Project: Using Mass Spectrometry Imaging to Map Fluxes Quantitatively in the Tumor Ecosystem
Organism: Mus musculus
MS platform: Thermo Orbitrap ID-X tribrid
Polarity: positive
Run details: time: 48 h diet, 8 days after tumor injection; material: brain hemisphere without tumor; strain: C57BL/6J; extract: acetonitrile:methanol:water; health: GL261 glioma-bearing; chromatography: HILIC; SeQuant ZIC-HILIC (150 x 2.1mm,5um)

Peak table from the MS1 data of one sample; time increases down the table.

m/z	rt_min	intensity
89.059	1.07	7.4e4
138.091	1.07	5.6e4
194.083	1.07	2.1e4
201.039	1.10	6.5e4
80.049	1.10	5.2e4
236.168	1.10	4.3e4
116.071	1.10	2.2e4
298.097	1.10	2.2e4
104.070	1.10	2.1e4
125.107	1.10	1.4e4
86.096	1.10	1.2e4
115.095	1.13	6.8e4
146.978	1.13	4.6e4
102.128	1.13	4.5e4
171.111	1.13	4.5e4
114.066	1.13	4.3e4
136.062	1.13	3.7e4
112.050	1.13	2.7e4
564.535	1.13	1.7e4
781.556	1.13	1.1e4
104.037	1.16	4.0e4
662.572	1.16	2.9e4
185.128	1.16	1.9e4
123.051	1.16	1.8e4
234.077	1.16	1.6e4
800.630	1.16	1.3e4
820.588	1.16	1.3e4
813.547	1.16	8.2e3
90.091	1.19	2.4e4
253.154	1.19	1.6e4
88.112	1.19	1.5e4
822.641	1.19	1.5e4
826.653	1.19	1.4e4
145.133	1.19	1.1e4
758.650	1.19	1.1e4
72.081	1.19	9.3e3
87.735	1.19	8.7e3
813.683	1.22	1.9e4
780.590	1.22	1.6e4
813.658	1.22	1.4e4
841.559	1.22	1.1e4
199.180	1.22	9.1e3
74.096	1.22	7.4e3
718.538	1.25	1.4e4
114.066	1.28	3.8e4
124.052	1.28	2.3e4
119.060	1.28	2.2e4
537.259	1.28	9.3e3
124.057	1.31	4.2e4
96.044	1.31	1.9e4
283.282	1.31	5.4e3
136.062	1.34	2.3e4
778.573	1.34	1.6e4
171.149	1.34	6.6e3
81.044	1.38	3.8e4
158.154	1.38	9.8e3
146.980	1.41	1.9e4
118.065	1.41	8.0e3
878.567	1.41	7.0e3
488.358	1.41	5.4e3
88.112	1.44	1.6e4
203.085	1.44	1.5e4
121.966	1.44	1.0e4
185.128	1.44	9.6e3
403.232	1.44	8.9e3
95.060	1.44	7.7e3
107.060	1.44	5.4e3
74.096	1.44	5.3e3
90.055	1.44	3.8e3
123.099	1.47	1.6e4
96.044	1.47	1.4e4
743.533	1.47	6.2e3
86.952	1.47	5.8e3
269.107	1.47	4.6e3
163.133	1.47	4.0e3
106.052	1.50	1.7e4
121.086	1.50	1.2e4
83.060	1.50	9.5e3
754.637	1.50	7.1e3
82.048	1.50	5.5e3
258.279	1.50	5.5e3
212.092	1.53	2.3e4
90.091	1.53	1.2e4
124.052	1.53	9.6e3
226.180	1.53	7.3e3
168.123	1.53	6.1e3
228.196	1.53	3.8e3
133.063	1.56	1.3e4
88.112	1.56	1.1e4
123.080	1.56	8.7e3
145.133	1.56	8.7e3
81.730	1.56	8.4e3
814.686	1.56	7.4e3
365.207	1.56	5.4e3
762.562	1.56	5.3e3
108.068	1.56	5.3e3
797.569	1.56	5.1e3
131.048	1.56	3.9e3
138.091	1.60	3.6e4
130.159	1.60	2.9e4
322.274	1.60	1.7e4
333.334	1.60	1.6e4
116.143	1.60	1.3e4
305.303	1.60	9.3e3
118.065	1.60	8.5e3
81.289	1.60	8.3e3
759.637	1.60	7.4e3
107.060	1.60	6.0e3
111.055	1.60	4.0e3
93.040	1.63	3.1e4
104.071	1.63	1.6e4
150.091	1.63	1.1e4
121.086	1.63	1.1e4
811.685	1.63	9.9e3
741.593	1.63	8.4e3
781.594	1.63	8.3e3
116.036	1.63	7.6e3
328.321	1.63	6.2e3
826.676	1.63	5.8e3
756.589	1.63	4.6e3
87.735	1.63	3.3e3
212.092	1.66	3.0e4
144.980	1.66	1.6e4
194.084	1.66	1.4e4
571.350	1.66	1.1e4
532.385	1.66	7.4e3
550.386	1.66	5.1e3
130.086	1.69	1.7e4
199.180	1.69	1.1e4
528.384	1.69	1.0e4
188.070	1.69	6.3e3
97.065	1.69	3.7e3
98.984	1.69	3.6e3
526.293	1.72	6.4e4
146.980	1.72	4.6e4
79.041	1.72	3.6e4
466.329	1.72	2.3e4
106.053	1.72	1.6e4
651.567	1.72	1.4e4
691.598	1.72	1.4e4
203.085	1.72	1.3e4
118.086	1.72	1.0e4
145.133	1.72	8.7e3
424.342	1.72	8.2e3
412.382	1.72	8.2e3
406.362	1.72	6.9e3
530.324	1.72	5.7e3
180.102	1.72	3.6e3
138.091	1.75	6.2e4
400.342	1.75	6.2e4
525.365	1.75	5.3e4
121.966	1.75	1.5e4
227.175	1.75	1.4e4
96.044	1.75	1.1e4
410.376	1.75	1.1e4
505.303	1.75	9.6e3
428.364	1.75	7.9e3
131.118	1.75	7.2e3
409.372	1.75	5.9e3
529.388	1.75	5.9e3
527.371	1.75	5.8e3
371.326	1.75	5.7e3
566.550	1.75	5.3e3
444.237	1.75	4.1e3
413.385	1.75	3.7e3
665.583	1.79	4.9e4
502.293	1.79	4.8e4
100.076	1.79	3.8e4
544.340	1.79	3.7e4
438.298	1.79	3.5e4
527.381	1.79	3.1e4
505.370	1.79	3.1e4
464.314	1.79	2.7e4
398.327	1.79	2.4e4
483.318	1.79	2.1e4
529.303	1.79	1.8e4
485.334	1.79	1.4e4
547.350	1.79	1.4e4
121.087	1.79	1.1e4
652.571	1.79	1.0e4
94.065	1.79	5.3e3
400.334	1.79	4.8e3
372.311	1.82	7.3e4
454.293	1.82	7.2e4
130.086	1.82	5.8e4
239.139	1.82	5.3e4
280.263	1.82	5.2e4
480.309	1.82	4.7e4
508.380	1.82	4.6e4
509.383	1.82	4.6e4
507.377	1.82	4.0e4
344.280	1.82	4.0e4
457.303	1.82	3.9e4
511.390	1.82	3.8e4
430.348	1.82	3.7e4
506.373	1.82	3.6e4
370.295	1.82	3.3e4
510.387	1.82	2.8e4
212.092	1.82	2.7e4
504.367	1.82	2.7e4
502.360	1.82	2.1e4
380.338	1.82	1.9e4
503.363	1.82	1.9e4
494.324	1.82	1.8e4
513.397	1.82	1.8e4
124.087	1.82	1.7e4
382.344	1.82	1.7e4
393.329	1.82	1.6e4
194.084	1.82	1.5e4
118.086	1.82	1.5e4
421.343	1.82	1.5e4
520.340	1.82	1.4e4
158.154	1.82	1.1e4
381.341	1.82	9.4e3
206.154	1.82	9.3e3
222.149	1.82	8.7e3
276.144	1.82	6.8e3
95.060	1.82	6.6e3
313.119	1.82	5.9e3
111.055	1.82	5.3e3
93.034	1.82	5.1e3
84.621	1.82	5.1e3
109.076	1.82	4.8e3
110.060	1.82	3.5e3
113.107	1.82	3.2e3
635.159	1.85	7.6e4
96.044	1.85	5.9e4
93.045	1.85	4.4e4
170.118	1.85	4.2e4
171.113	1.85	3.4e4
168.065	1.85	3.1e4
206.139	1.85	2.3e4
202.180	1.85	1.9e4
123.051	1.85	1.7e4
120.081	1.85	1.6e4
83.060	1.85	1.6e4
153.064	1.85	1.3e4
86.096	1.85	1.2e4
116.071	1.85	1.1e4
110.071	1.85	1.1e4
123.080	1.85	9.9e3
166.086	1.85	9.7e3
86.060	1.85	8.3e3
74.096	1.85	8.0e3
257.149	1.85	7.5e3
125.071	1.85	7.1e3
117.032	1.85	6.6e3
152.107	1.85	5.8e3
128.070	1.85	5.7e3
80.024	1.85	5.1e3
136.062	1.88	4.8e4
657.235	1.88	4.8e4
80.049	1.88	2.1e4
134.026	1.88	1.6e4
184.095	1.88	1.3e4
583.255	1.88	1.1e4
408.287	1.88	1.0e4
90.055	1.88	8.7e3
87.044	1.88	6.6e3
360.771	1.88	6.0e3
107.060	1.88	5.9e3
380.256	1.91	6.5e4
255.110	1.91	6.2e4
220.112	1.91	4.5e4
260.186	1.91	1.7e4
253.103	1.91	1.4e4
132.056	1.91	1.4e4
264.199	1.91	1.2e4
266.205	1.91	9.2e3
382.271	1.91	8.1e3
551.632	1.91	7.4e3
258.120	1.91	5.3e3
90.055	1.94	2.8e4
127.073	1.94	2.2e4
254.107	1.94	1.4e4
174.112	1.94	5.6e3
160.097	1.94	4.8e3
126.055	1.94	2.7e3
184.097	1.97	7.4e4
242.100	1.97	5.0e4
324.092	1.97	1.5e4
203.085	1.97	1.5e4
90.091	1.97	1.0e4
82.048	1.97	7.2e3
246.114	1.97	6.5e3
80.024	1.97	5.0e3
175.108	1.97	4.8e3
168.069	1.97	4.7e3
313.176	1.97	4.4e3
163.133	1.97	4.1e3
115.069	1.97	3.5e3
320.149	1.97	3.4e3
97.076	1.97	3.1e3
103.955	1.97	2.9e3
103.131	1.97	2.7e3
321.146	2.00	1.3e4
181.064	2.00	1.2e4
121.966	2.00	1.2e4
221.116	2.00	8.2e3
311.127	2.00	7.2e3
240.142	2.00	5.1e3
780.590	2.00	4.7e3
124.076	2.00	4.6e3
821.618	2.00	4.0e3
212.092	2.03	5.6e4
242.284	2.03	2.1e4
103.075	2.03	8.3e3
72.081	2.03	6.0e3
838.612	2.03	4.3e3
796.616	2.03	4.1e3
182.056	2.03	3.9e3
759.637	2.03	2.5e3
106.040	2.03	2.4e3
473.264	2.03	2.4e3
81.044	2.06	5.4e4
91.028	2.06	4.1e4
171.074	2.06	1.7e4
145.133	2.06	8.2e3
130.086	2.06	6.2e3
116.037	2.06	5.5e3
239.135	2.06	4.2e3
402.409	2.09	2.2e4
252.109	2.09	1.2e4
90.091	2.09	1.1e4
118.086	2.09	1.0e4
95.060	2.09	8.6e3
424.363	2.09	6.0e3
210.133	2.09	4.6e3
257.126	2.09	4.2e3
204.089	2.09	4.0e3
126.091	2.09	3.8e3
680.480	2.09	3.5e3
304.212	2.09	2.8e3
93.040	2.12	3.3e4
146.980	2.12	3.1e4
92.035	2.12	2.2e4
132.056	2.12	1.4e4
106.053	2.12	1.3e4
251.187	2.12	1.1e4
141.066	2.12	1.1e4
89.060	2.12	6.6e3
137.046	2.12	4.0e3
142.086	2.12	3.7e3
194.117	2.12	3.7e3
193.133	2.12	3.6e3
165.076	2.12	3.4e3
152.056	2.12	2.4e3
138.091	2.15	2.1e4
249.180	2.15	1.2e4
283.129	2.15	1.0e4
250.183	2.15	7.8e3
87.044	2.15	7.6e3
74.096	2.15	6.5e3
108.068	2.15	5.7e3
400.305	2.15	5.7e3
215.256	2.15	5.0e3
167.093	2.15	3.9e3
616.461	2.15	2.8e3
791.542	2.15	2.3e3
273.116	2.18	2.5e4
205.118	2.18	7.8e3
234.161	2.18	5.8e3
338.342	2.18	5.4e3
113.034	2.18	3.2e3
663.453	2.18	2.8e3
149.060	2.18	2.5e3
149.023	2.18	2.4e3
244.190	2.18	2.4e3
88.112	2.21	1.2e4
488.358	2.21	7.4e3
107.060	2.21	6.5e3
99.055	2.21	5.1e3
152.071	2.21	4.5e3
163.075	2.21	3.6e3
235.913	2.21	3.1e3
113.107	2.21	3.0e3
198.148	2.21	2.5e3
139.123	2.21	2.5e3
171.113	2.24	5.4e4
80.049	2.24	4.3e4
104.071	2.24	3.8e4
137.065	2.24	1.6e4
234.077	2.24	1.4e4
90.091	2.24	1.2e4
193.143	2.24	1.0e4
116.143	2.24	1.0e4
226.180	2.24	8.0e3
532.384	2.24	7.8e3
444.332	2.24	7.3e3
123.080	2.24	7.2e3
403.413	2.24	6.8e3
132.102	2.24	6.7e3
118.065	2.24	6.2e3
123.964	2.24	5.7e3
114.055	2.24	5.2e3
125.071	2.24	5.1e3
180.032	2.24	3.9e3
120.065	2.24	3.5e3
662.571	2.24	2.7e3
132.066	2.24	2.7e3
